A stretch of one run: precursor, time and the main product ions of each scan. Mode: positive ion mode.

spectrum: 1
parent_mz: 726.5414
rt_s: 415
mz: [265.253, 290.285, 337.274, 339.288, 388.260, 390.276, 462.297, 585.521, 708.530, 726.537]
intensity: [6, 6, 52, 100, 93, 32, 22, 74, 11, 58]

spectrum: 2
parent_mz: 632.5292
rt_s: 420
mz: [261.220, 263.232, 335.258, 337.274, 339.292, 503.374, 523.438, 597.485, 615.498, 632.524]
intensity: [14, 5, 65, 85, 8, 5, 5, 64, 100, 96]

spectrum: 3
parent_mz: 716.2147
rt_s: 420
mz: [325.271, 326.280, 327.281, 339.289, 340.291, 341.296, 376.259, 377.266, 391.282, 575.517]
intensity: [29, 44, 21, 46, 77, 42, 23, 29, 22, 100]

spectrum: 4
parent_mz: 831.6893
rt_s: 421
mz: [184.073, 467.359, 603.530, 633.580, 633.638, 646.586, 651.644, 744.548, 813.681, 831.690]
intensity: [24, 3, 22, 1, 1, 2, 1, 20, 3, 100]

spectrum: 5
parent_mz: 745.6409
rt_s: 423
mz: [184.074, 265.253, 266.256, 602.603, 603.531, 604.533, 605.566, 605.938, 606.147, 606.520]
intensity: [5, 4, 3, 3, 29, 100, 3, 3, 7, 3]

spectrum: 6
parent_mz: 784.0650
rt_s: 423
mz: [184.073, 185.075, 262.256, 586.555, 600.500, 603.530, 604.567, 724.499, 765.623, 766.617]
intensity: [100, 6, 6, 14, 11, 5, 9, 9, 13, 27]

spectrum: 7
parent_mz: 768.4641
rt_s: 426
mz: [203.180, 330.280, 341.306, 625.522, 627.531]
intensity: [2, 3, 18, 2, 100]

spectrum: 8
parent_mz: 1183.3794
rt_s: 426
mz: [289.151, 786.600, 937.105, 1050.195, 1120.360, 1120.693, 1123.722, 1173.262, 1178.050, 1183.385]
intensity: [10, 13, 13, 14, 36, 37, 10, 15, 10, 100]

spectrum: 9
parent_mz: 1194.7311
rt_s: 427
mz: [289.151, 1120.359, 1120.693, 1173.257, 1177.708, 1178.041, 1183.384, 1183.719, 1184.048, 1189.060]
intensity: [12, 39, 40, 14, 13, 12, 100, 73, 12, 11]

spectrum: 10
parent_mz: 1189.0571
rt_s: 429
mz: [289.151, 937.107, 993.648, 1120.357, 1120.691, 1173.758, 1177.710, 1178.050, 1183.382, 1183.718]
intensity: [10, 9, 10, 32, 33, 10, 9, 11, 90, 100]

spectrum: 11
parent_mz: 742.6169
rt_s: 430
mz: [250.253, 264.269, 278.284, 544.542, 562.553, 580.562, 601.519, 627.530, 724.605, 742.614]
intensity: [4, 27, 3, 14, 43, 6, 4, 4, 100, 41]

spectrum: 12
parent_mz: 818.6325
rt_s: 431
mz: [184.073, 633.580, 760.582]
intensity: [16, 100, 62]

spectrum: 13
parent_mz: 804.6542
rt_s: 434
mz: [184.073, 746.603, 804.652]
intensity: [16, 100, 22]

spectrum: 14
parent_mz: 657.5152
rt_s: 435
mz: [149.074, 341.304, 342.307, 356.285, 450.429, 527.458, 622.544, 639.511, 640.560, 657.520]
intensity: [5, 5, 7, 5, 16, 100, 52, 48, 5, 29]

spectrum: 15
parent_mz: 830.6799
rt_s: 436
mz: [59.063, 184.073, 592.561, 645.588, 650.638, 668.651, 754.612, 772.612, 813.696, 830.679]
intensity: [2, 9, 2, 2, 8, 11, 5, 16, 1, 100]

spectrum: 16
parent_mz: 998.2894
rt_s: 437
mz: [281.049, 341.015, 355.069, 371.100, 429.087, 445.119, 503.106, 519.142, 963.248, 998.277]
intensity: [6, 6, 17, 21, 16, 11, 7, 3, 11, 100]

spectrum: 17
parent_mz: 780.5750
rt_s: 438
mz: [264.269, 389.305, 390.309, 391.311, 392.285, 600.571, 638.562, 639.559, 762.574, 780.580]
intensity: [4, 11, 26, 19, 5, 7, 2, 17, 2, 100]

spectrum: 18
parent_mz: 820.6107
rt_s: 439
mz: [184.073, 634.586, 635.588, 658.628, 679.563, 762.594, 820.618]
intensity: [18, 1, 3, 1, 5, 16, 100]

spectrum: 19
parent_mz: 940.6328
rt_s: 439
mz: [184.073, 746.603, 940.630]
intensity: [11, 100, 22]

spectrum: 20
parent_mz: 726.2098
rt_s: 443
mz: [279.118, 335.260, 337.274, 339.289, 388.259, 392.297, 462.294, 585.522, 611.542, 708.543]
intensity: [13, 9, 40, 100, 62, 7, 9, 56, 7, 17]

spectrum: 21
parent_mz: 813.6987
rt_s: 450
mz: [125.000, 184.074, 185.077, 186.078, 615.592, 633.600, 795.655, 811.062]
intensity: [2, 100, 32, 11, 2, 3, 16, 3]

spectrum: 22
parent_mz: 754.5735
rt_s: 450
mz: [339.290, 362.277, 364.262, 365.305, 367.320, 390.277, 391.320, 416.291, 613.553, 754.570]
intensity: [32, 3, 3, 14, 6, 7, 6, 17, 41, 100]

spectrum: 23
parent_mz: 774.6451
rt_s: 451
mz: [184.073, 284.296, 576.565, 594.579, 605.543, 612.590, 633.570, 739.624, 756.626, 757.632]
intensity: [24, 3, 5, 70, 5, 100, 21, 3, 3, 3]

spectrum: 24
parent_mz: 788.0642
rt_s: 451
mz: [86.098, 125.000, 184.074, 524.370, 589.573, 607.586, 769.632, 786.084]
intensity: [3, 6, 100, 4, 2, 2, 8, 11]

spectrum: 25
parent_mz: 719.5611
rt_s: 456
mz: [339.288, 340.292, 341.294, 342.298, 378.272, 379.280, 380.281, 578.543, 604.534, 719.566]
intensity: [9, 13, 12, 6, 4, 5, 6, 34, 4, 100]

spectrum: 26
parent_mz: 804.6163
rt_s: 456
mz: [184.074, 392.292, 413.303, 415.321, 536.310, 607.584, 663.567, 746.606, 769.632, 787.644]
intensity: [10, 44, 100, 10, 8, 9, 39, 26, 20, 14]

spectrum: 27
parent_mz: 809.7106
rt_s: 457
mz: [262.253, 263.257, 264.269, 265.272, 610.591, 611.594, 628.600, 629.603, 647.615, 791.653]
intensity: [10, 7, 14, 10, 4, 22, 12, 60, 10, 100]

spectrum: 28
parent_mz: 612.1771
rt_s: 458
mz: [313.272, 314.278, 315.281, 337.274, 338.277, 339.282, 357.070, 576.507, 577.509, 612.183]
intensity: [31, 37, 18, 21, 33, 27, 24, 41, 100, 85]

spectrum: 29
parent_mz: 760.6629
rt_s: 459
mz: [184.074, 313.274, 339.290, 563.539, 579.589, 580.592, 581.550, 597.601, 598.603, 619.561]
intensity: [100, 19, 7, 37, 6, 19, 26, 9, 28, 6]

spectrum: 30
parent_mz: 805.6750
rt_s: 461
mz: [184.073, 413.306, 414.310, 608.589, 626.605, 643.630, 664.571, 747.605, 788.655, 805.672]
intensity: [22, 5, 6, 15, 19, 3, 5, 13, 15, 100]

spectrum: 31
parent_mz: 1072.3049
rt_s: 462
mz: [281.053, 341.017, 355.071, 371.103, 429.088, 445.119, 503.106, 1037.268, 1068.877, 1072.306]
intensity: [5, 7, 17, 16, 11, 12, 5, 14, 2, 100]

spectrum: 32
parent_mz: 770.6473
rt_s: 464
mz: [184.072, 250.252, 264.267, 282.278, 572.573, 574.590, 590.585, 608.593, 752.636, 770.636]
intensity: [5, 3, 26, 3, 16, 2, 48, 6, 100, 47]

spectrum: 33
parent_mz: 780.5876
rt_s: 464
mz: [294.314, 307.299, 389.303, 391.320, 392.291, 417.335, 512.313, 639.569, 762.576, 780.585]
intensity: [5, 7, 100, 4, 65, 7, 13, 51, 7, 76]

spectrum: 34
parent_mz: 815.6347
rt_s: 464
mz: [124.999, 184.072, 185.075, 186.077, 797.670, 813.057]
intensity: [3, 100, 34, 10, 4, 6]

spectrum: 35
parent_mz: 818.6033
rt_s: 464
mz: [264.267, 591.587, 602.584, 603.588, 620.595, 621.599, 639.609, 760.582, 783.650, 801.660]
intensity: [7, 6, 6, 28, 7, 38, 7, 7, 100, 40]

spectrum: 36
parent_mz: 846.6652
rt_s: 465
mz: [184.072, 649.627, 661.610, 666.636, 667.639, 788.613, 811.671, 829.689]
intensity: [9, 7, 100, 3, 16, 72, 9, 20]

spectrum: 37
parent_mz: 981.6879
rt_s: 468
mz: [184.072, 590.558, 787.665, 813.683, 981.693]
intensity: [14, 2, 100, 3, 22]

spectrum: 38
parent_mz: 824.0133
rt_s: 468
mz: [184.073, 262.254, 264.267, 265.270, 624.607, 625.606, 642.613, 643.620, 661.635, 805.669]
intensity: [5, 5, 12, 5, 3, 12, 6, 35, 4, 100]

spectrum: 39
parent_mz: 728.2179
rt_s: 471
mz: [305.280, 337.271, 339.289, 390.277, 462.299, 464.319, 548.534, 587.534, 710.540, 710.569]
intensity: [2, 3, 100, 50, 9, 2, 2, 35, 4, 2]

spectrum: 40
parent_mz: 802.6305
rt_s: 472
mz: [184.074, 264.269, 265.272, 602.586, 603.589, 604.593, 621.600, 622.604, 640.618, 784.656]
intensity: [21, 9, 9, 5, 9, 28, 10, 34, 7, 100]

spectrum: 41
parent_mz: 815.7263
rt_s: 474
mz: [86.098, 125.001, 184.074, 185.077, 186.078, 635.615, 653.627, 797.680, 813.070]
intensity: [2, 6, 100, 53, 24, 3, 4, 18, 9]

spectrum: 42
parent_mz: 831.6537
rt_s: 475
mz: [184.073, 634.616, 651.640, 652.623, 669.646, 732.574, 773.623, 796.679, 813.687, 814.679]
intensity: [21, 43, 9, 74, 10, 8, 16, 52, 8, 100]

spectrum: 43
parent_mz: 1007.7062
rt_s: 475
mz: [184.073, 813.681, 1007.708]
intensity: [14, 100, 19]

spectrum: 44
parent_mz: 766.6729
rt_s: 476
mz: [252.268, 264.269, 282.279, 340.357, 574.592, 586.590, 588.604, 604.599, 764.191]
intensity: [9, 100, 9, 4, 7, 49, 15, 28, 5]

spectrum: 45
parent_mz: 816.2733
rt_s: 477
mz: [125.000, 184.074, 185.077, 186.078, 630.614, 792.670, 797.677, 798.677]
intensity: [3, 100, 23, 12, 2, 2, 5, 3]

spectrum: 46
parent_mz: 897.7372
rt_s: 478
mz: [264.269, 612.604, 630.615, 648.627, 712.631, 792.666, 810.679, 839.704, 897.745]
intensity: [13, 11, 42, 6, 4, 100, 54, 2, 32]

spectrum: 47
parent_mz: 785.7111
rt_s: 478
mz: [264.269, 265.272, 575.594, 586.591, 587.594, 589.609, 604.603, 605.604, 623.617, 767.653]
intensity: [22, 17, 5, 5, 27, 5, 17, 72, 11, 100]

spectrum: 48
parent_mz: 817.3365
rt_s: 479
mz: [125.000, 184.074, 185.077, 186.077, 798.666, 799.674]
intensity: [3, 100, 18, 4, 2, 6]

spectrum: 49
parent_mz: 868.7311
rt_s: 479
mz: [59.063, 184.073, 264.269, 612.601, 630.618, 648.627, 792.670, 810.678, 865.952, 868.730]
intensity: [4, 1, 4, 4, 15, 2, 33, 9, 1, 100]

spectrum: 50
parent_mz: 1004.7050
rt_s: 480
mz: [116.968, 195.035, 264.269, 612.602, 630.616, 648.634, 689.639, 792.663, 810.677, 1004.702]
intensity: [2, 31, 3, 4, 14, 3, 9, 48, 19, 100]

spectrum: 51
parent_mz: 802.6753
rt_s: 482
mz: [184.073, 284.295, 356.352, 604.599, 622.610, 640.620, 661.601, 767.654, 785.664, 802.669]
intensity: [11, 4, 3, 6, 62, 100, 15, 5, 4, 55]

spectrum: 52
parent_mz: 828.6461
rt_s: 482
mz: [184.073, 264.268, 613.608, 630.614, 631.619, 648.625, 666.636, 793.671, 810.669, 811.681]
intensity: [8, 4, 4, 11, 18, 66, 100, 50, 16, 31]

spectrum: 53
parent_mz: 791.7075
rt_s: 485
mz: [125.001, 184.075, 185.077, 186.079, 606.552, 789.146]
intensity: [2, 100, 30, 10, 8, 3]

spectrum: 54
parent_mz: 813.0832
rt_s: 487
mz: [184.074, 266.284, 284.295, 302.305, 614.619, 632.629, 633.637, 650.640, 651.647, 794.677]
intensity: [23, 4, 10, 4, 7, 94, 13, 100, 19, 17]

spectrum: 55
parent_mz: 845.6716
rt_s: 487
mz: [184.074, 185.077, 186.077, 648.628, 660.597, 666.637, 787.668, 810.676, 828.689, 845.670]
intensity: [12, 4, 2, 35, 4, 74, 4, 2, 52, 100]

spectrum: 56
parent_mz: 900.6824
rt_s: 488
mz: [184.073, 715.654, 813.693, 842.661]
intensity: [9, 16, 3, 100]

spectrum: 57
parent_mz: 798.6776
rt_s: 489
mz: [252.268, 264.268, 282.279, 588.606, 600.604, 602.620, 618.613, 636.625, 780.663, 798.674]
intensity: [5, 21, 7, 7, 33, 8, 74, 14, 100, 18]

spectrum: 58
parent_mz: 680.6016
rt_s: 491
mz: [59.063, 380.287, 381.292, 382.303, 383.306, 407.316, 408.318, 409.317, 575.490, 663.447]
intensity: [67, 38, 31, 49, 38, 31, 70, 57, 100, 55]

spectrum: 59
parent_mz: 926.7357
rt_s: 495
mz: [184.073, 448.345, 508.364, 866.633, 868.674]
intensity: [9, 6, 14, 8, 100]

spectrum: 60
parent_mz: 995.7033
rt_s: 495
mz: [184.073, 801.678, 995.702]
intensity: [13, 100, 23]

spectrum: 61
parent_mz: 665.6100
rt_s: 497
mz: [271.242, 272.246, 289.254, 290.256, 341.306, 342.309, 363.290, 364.293, 630.552, 648.562]
intensity: [5, 5, 13, 13, 53, 55, 37, 54, 100, 61]

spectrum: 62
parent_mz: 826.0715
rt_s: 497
mz: [262.253, 263.257, 264.270, 627.620, 644.641, 645.635, 646.645, 685.610, 807.687, 808.693]
intensity: [11, 6, 7, 11, 6, 39, 5, 11, 100, 8]

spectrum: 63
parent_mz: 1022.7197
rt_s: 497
mz: [116.969, 195.037, 630.617, 648.627, 666.646, 810.678, 828.697, 1019.402, 1022.718]
intensity: [2, 40, 4, 7, 1, 25, 10, 1, 100]

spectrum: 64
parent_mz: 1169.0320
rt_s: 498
mz: [341.309, 475.410, 548.499, 603.531, 625.515, 627.532, 638.570, 1151.803]
intensity: [5, 2, 3, 4, 3, 100, 10, 19]

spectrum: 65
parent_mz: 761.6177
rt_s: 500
mz: [184.073, 185.076, 339.291, 340.293, 341.297, 369.327, 421.328, 422.329, 619.594, 620.603]
intensity: [100, 17, 5, 11, 9, 5, 5, 5, 6, 56]

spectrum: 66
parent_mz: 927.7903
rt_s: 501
mz: [184.073, 264.268, 509.369, 630.616, 648.625, 810.678, 828.688, 867.643, 868.677, 869.678]
intensity: [8, 4, 3, 13, 16, 48, 11, 3, 5, 100]

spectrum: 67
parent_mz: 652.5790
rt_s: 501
mz: [264.269, 265.272, 337.274, 339.289, 341.304, 353.305, 355.320, 617.548, 634.638, 652.585]
intensity: [10, 15, 9, 29, 11, 28, 13, 100, 74, 56]

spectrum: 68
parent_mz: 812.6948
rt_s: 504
mz: [264.268, 282.279, 602.619, 614.617, 616.633, 632.626, 650.638, 794.677, 796.528, 812.688]
intensity: [25, 9, 13, 46, 15, 88, 18, 100, 11, 18]

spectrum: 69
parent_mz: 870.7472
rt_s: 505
mz: [59.064, 184.074, 264.269, 614.619, 632.631, 650.640, 794.683, 812.692, 867.950, 870.740]
intensity: [6, 4, 6, 6, 22, 3, 48, 14, 2, 100]

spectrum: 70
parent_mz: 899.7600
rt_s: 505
mz: [264.269, 614.620, 632.629, 650.642, 794.681, 812.694, 839.686, 841.712, 899.759]
intensity: [11, 10, 40, 5, 100, 53, 2, 11, 43]

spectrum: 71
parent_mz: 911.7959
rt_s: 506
mz: [264.268, 492.371, 493.374, 614.619, 632.630, 650.641, 794.683, 812.694, 851.645, 911.796]
intensity: [12, 3, 4, 11, 41, 6, 100, 51, 2, 44]

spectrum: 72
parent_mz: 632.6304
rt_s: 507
mz: [252.270, 264.270, 282.280, 368.389, 602.621, 614.621, 632.630]
intensity: [6, 58, 11, 3, 3, 14, 100]

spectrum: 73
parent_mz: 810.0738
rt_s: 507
mz: [184.072, 264.269, 390.270, 392.295, 419.352, 421.367, 630.611, 669.611, 792.664, 792.692]
intensity: [20, 38, 17, 32, 100, 67, 47, 70, 31, 22]

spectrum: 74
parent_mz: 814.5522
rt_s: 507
mz: [264.269, 265.273, 615.624, 616.627, 632.631, 633.634, 634.636, 652.648, 795.685, 796.684]
intensity: [15, 15, 7, 19, 10, 23, 52, 10, 8, 100]

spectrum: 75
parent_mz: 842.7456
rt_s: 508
mz: [184.075, 185.077, 264.270, 632.631, 644.631, 646.647, 662.642, 680.651, 824.692, 839.977]
intensity: [56, 7, 11, 8, 41, 5, 48, 5, 100, 5]

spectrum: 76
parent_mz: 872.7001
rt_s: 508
mz: [184.074, 633.632, 634.637, 675.647, 687.625, 795.681, 796.686, 814.696, 837.697, 855.705]
intensity: [27, 7, 14, 6, 100, 8, 45, 21, 18, 10]

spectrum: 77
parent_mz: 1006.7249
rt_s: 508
mz: [116.969, 195.037, 264.269, 614.629, 632.631, 650.633, 794.683, 812.691, 1006.717]
intensity: [2, 27, 3, 3, 14, 2, 39, 18, 100]

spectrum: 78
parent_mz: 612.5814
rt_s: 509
mz: [264.268, 313.273, 339.288, 341.305, 370.332, 577.516, 579.525, 579.536, 594.580, 595.511]
intensity: [84, 48, 43, 4, 5, 100, 4, 5, 13, 10]

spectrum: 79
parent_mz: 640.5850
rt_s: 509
mz: [265.252, 267.267, 339.287, 341.302, 605.544, 623.557, 640.582]
intensity: [4, 2, 84, 83, 100, 12, 14]

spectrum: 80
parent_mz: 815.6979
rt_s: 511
mz: [124.999, 184.072, 185.068, 634.644, 635.647, 652.656, 653.657, 797.687, 813.081, 815.690]
intensity: [7, 67, 6, 11, 36, 15, 69, 34, 11, 100]

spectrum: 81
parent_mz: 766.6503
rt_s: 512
mz: [155.104, 265.249, 381.298, 467.371, 493.388, 495.401, 577.516, 589.447, 625.506, 766.651]
intensity: [2, 2, 1, 30, 48, 1, 30, 2, 3, 100]

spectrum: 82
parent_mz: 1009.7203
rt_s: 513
mz: [184.073, 815.698, 1009.727]
intensity: [13, 100, 24]

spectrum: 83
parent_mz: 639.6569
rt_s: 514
mz: [337.270, 338.275, 339.283, 339.303, 340.298, 341.304, 342.312, 604.539, 605.542, 639.650]
intensity: [10, 23, 31, 20, 28, 46, 11, 100, 24, 64]

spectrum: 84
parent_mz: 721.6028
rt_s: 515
mz: [59.063, 184.073, 321.209, 377.237, 580.548, 604.611, 606.548, 661.485, 719.264, 721.601]
intensity: [15, 5, 4, 3, 3, 4, 41, 2, 2, 100]

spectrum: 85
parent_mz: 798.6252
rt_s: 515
mz: [264.267, 390.275, 407.352, 409.366, 421.367, 600.604, 618.613, 657.618, 780.663, 798.634]
intensity: [7, 5, 4, 14, 4, 3, 10, 11, 26, 100]

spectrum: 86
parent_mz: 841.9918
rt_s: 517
mz: [184.074, 661.667, 679.678, 815.691, 816.700, 817.710, 823.703, 837.678, 838.683, 839.693]
intensity: [100, 19, 31, 4, 4, 5, 6, 6, 7, 7]

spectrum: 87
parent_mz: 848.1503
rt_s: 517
mz: [125.001, 184.073, 185.076, 186.078, 187.080, 661.615, 662.614, 663.617, 844.684, 845.687]
intensity: [4, 100, 36, 23, 3, 3, 11, 6, 5, 3]

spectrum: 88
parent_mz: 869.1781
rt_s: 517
mz: [184.073, 683.600, 807.584, 809.588, 833.599, 844.674, 845.674, 866.658, 867.663, 869.172]
intensity: [100, 21, 24, 14, 16, 75, 67, 99, 79, 44]

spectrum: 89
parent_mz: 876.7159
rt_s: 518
mz: [184.073, 504.343, 689.640, 690.649, 691.649, 697.696, 735.628, 818.669, 841.724, 859.735]
intensity: [11, 2, 11, 17, 100, 2, 3, 80, 5, 5]

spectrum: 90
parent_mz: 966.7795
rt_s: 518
mz: [280.264, 282.279, 308.295, 310.309, 561.523, 587.539, 589.557, 700.527, 726.538, 966.783]
intensity: [9, 71, 54, 4, 26, 39, 8, 12, 6, 100]

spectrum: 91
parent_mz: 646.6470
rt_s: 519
mz: [252.267, 264.268, 278.284, 280.303, 282.280, 361.275, 382.407, 616.642, 628.633, 646.645]
intensity: [3, 34, 4, 1, 6, 3, 2, 1, 8, 100]

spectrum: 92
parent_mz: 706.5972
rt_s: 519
mz: [263.237, 265.253, 407.315, 409.330, 573.486, 601.517, 689.569, 706.593]
intensity: [6, 4, 95, 82, 2, 100, 14, 98]

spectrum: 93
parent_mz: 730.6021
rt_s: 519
mz: [265.252, 294.313, 307.298, 339.289, 340.292, 341.294, 392.292, 462.293, 589.553, 712.564]
intensity: [3, 3, 5, 100, 4, 3, 48, 6, 33, 3]

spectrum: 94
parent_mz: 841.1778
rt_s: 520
mz: [184.074, 660.661, 661.665, 678.671, 679.673, 778.605, 781.619, 815.695, 837.675, 841.177]
intensity: [100, 40, 16, 41, 20, 18, 10, 51, 90, 33]

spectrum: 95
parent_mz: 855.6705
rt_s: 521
mz: [184.073, 683.591, 713.639, 714.644, 807.577, 837.701, 838.703, 844.674, 845.679, 855.675]
intensity: [24, 8, 3, 45, 15, 3, 3, 99, 9, 100]

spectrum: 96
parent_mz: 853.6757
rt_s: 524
mz: [184.074, 712.629, 835.715, 844.676, 845.679, 846.680]
intensity: [20, 28, 4, 100, 91, 3]

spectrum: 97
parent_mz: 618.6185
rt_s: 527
mz: [252.269, 264.268, 282.279, 305.251, 354.368, 598.665, 600.606, 618.614]
intensity: [10, 33, 6, 1, 1, 1, 28, 100]

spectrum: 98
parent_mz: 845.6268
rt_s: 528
mz: [86.098, 125.000, 184.074, 184.963, 185.076, 581.434, 666.672, 810.676, 828.706, 842.966]
intensity: [3, 7, 100, 4, 37, 3, 4, 5, 7, 23]

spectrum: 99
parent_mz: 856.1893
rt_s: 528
mz: [184.074, 264.269, 658.649, 676.654, 683.593, 807.581, 808.589, 838.704, 844.674, 845.676]
intensity: [43, 9, 27, 30, 8, 14, 11, 81, 88, 100]

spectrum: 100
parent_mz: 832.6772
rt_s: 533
mz: [184.073, 185.076, 647.596, 689.641, 690.644, 691.650, 832.676]
intensity: [20, 1, 1, 3, 5, 39, 100]

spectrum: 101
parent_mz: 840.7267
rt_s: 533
mz: [264.268, 282.279, 292.300, 630.653, 642.653, 644.666, 660.663, 678.673, 822.713, 840.723]
intensity: [18, 3, 3, 3, 18, 3, 55, 8, 100, 30]

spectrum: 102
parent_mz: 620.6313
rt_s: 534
mz: [250.259, 252.264, 254.285, 266.283, 284.293, 354.370, 602.617, 603.612, 618.658, 620.631]
intensity: [1, 1, 2, 23, 3, 8, 31, 1, 1, 100]

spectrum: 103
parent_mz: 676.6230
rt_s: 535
mz: [217.195, 292.300, 297.258, 315.267, 389.305, 391.318, 641.583, 658.648, 659.595, 676.624]
intensity: [3, 5, 7, 18, 43, 9, 40, 17, 100, 29]

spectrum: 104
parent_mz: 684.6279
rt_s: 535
mz: [59.063, 383.316, 384.318, 385.322, 409.330, 410.334, 411.337, 578.520, 579.524, 607.561]
intensity: [31, 22, 42, 32, 25, 61, 54, 26, 100, 17]

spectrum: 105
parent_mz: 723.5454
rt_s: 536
mz: [59.063, 323.226, 341.235, 379.249, 397.263, 603.510, 607.491, 663.520, 706.504, 723.543]
intensity: [6, 29, 4, 3, 1, 1, 1, 37, 2, 100]

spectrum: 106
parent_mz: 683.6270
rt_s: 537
mz: [59.063, 265.252, 382.303, 383.315, 384.318, 409.331, 410.334, 577.516, 578.520, 666.571]
intensity: [24, 3, 3, 36, 43, 43, 70, 13, 100, 3]

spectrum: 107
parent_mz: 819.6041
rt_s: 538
mz: [116.969, 184.074, 185.077, 186.078, 195.037, 622.614, 634.583, 761.584]
intensity: [5, 32, 6, 2, 100, 2, 5, 10]

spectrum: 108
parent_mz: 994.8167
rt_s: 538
mz: [307.302, 308.295, 310.311, 558.561, 587.536, 589.552, 726.539, 994.812]
intensity: [4, 93, 23, 2, 12, 47, 13, 100]

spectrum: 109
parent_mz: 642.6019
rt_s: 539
mz: [267.269, 341.304, 607.561, 608.601, 608.969, 609.178, 609.369, 609.555, 625.573, 642.598]
intensity: [7, 52, 100, 9, 8, 12, 13, 9, 6, 7]

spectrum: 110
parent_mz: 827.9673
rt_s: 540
mz: [184.074, 264.266, 265.272, 629.611, 630.612, 647.621, 647.659, 792.664, 809.680, 810.684]
intensity: [72, 13, 8, 20, 14, 20, 11, 18, 100, 36]

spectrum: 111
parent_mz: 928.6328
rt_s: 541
mz: [184.074, 825.568, 868.608, 870.693, 928.637]
intensity: [8, 3, 19, 100, 5]

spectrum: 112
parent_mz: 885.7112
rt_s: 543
mz: [184.073, 185.076, 687.683, 705.693, 867.740, 872.698, 873.704, 874.715, 875.717, 885.709]
intensity: [14, 2, 3, 5, 13, 4, 2, 3, 2, 100]

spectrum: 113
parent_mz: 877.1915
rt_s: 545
mz: [184.073, 185.077, 186.078, 691.649, 858.694, 859.699, 872.708, 873.712, 874.718, 877.192]
intensity: [100, 34, 32, 28, 54, 53, 63, 62, 12, 41]

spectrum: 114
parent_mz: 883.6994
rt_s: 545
mz: [184.073, 689.640, 711.620, 835.615, 872.706, 873.710, 883.695]
intensity: [13, 2, 9, 14, 100, 8, 15]

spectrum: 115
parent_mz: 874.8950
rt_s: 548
mz: [86.098, 125.001, 184.074, 185.076, 186.078, 609.463, 610.465, 689.641, 871.908, 872.707]
intensity: [3, 7, 100, 51, 25, 3, 3, 39, 22, 3]

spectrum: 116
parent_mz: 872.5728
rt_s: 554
mz: [125.001, 184.073, 184.853, 185.070, 185.169, 504.343, 608.463, 689.639, 869.909, 870.755]
intensity: [10, 100, 5, 7, 7, 4, 12, 5, 44, 6]

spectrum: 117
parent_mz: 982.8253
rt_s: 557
mz: [184.073, 264.269, 546.523, 564.531, 574.555, 683.559, 788.613, 872.708, 924.733, 964.809]
intensity: [8, 6, 14, 11, 6, 4, 43, 6, 57, 100]

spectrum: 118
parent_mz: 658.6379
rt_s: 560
mz: [360.353, 640.627, 658.646]
intensity: [15, 100, 47]

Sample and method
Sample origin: Mus musculus
Method: QTOF positive mode
Material: sciatic nerve
Treatment: high-fat diet (54% kcal lard)
Time: 36 weeks of age
Genotype: wild type
Strain: BKS (C57BLKS/J)
Data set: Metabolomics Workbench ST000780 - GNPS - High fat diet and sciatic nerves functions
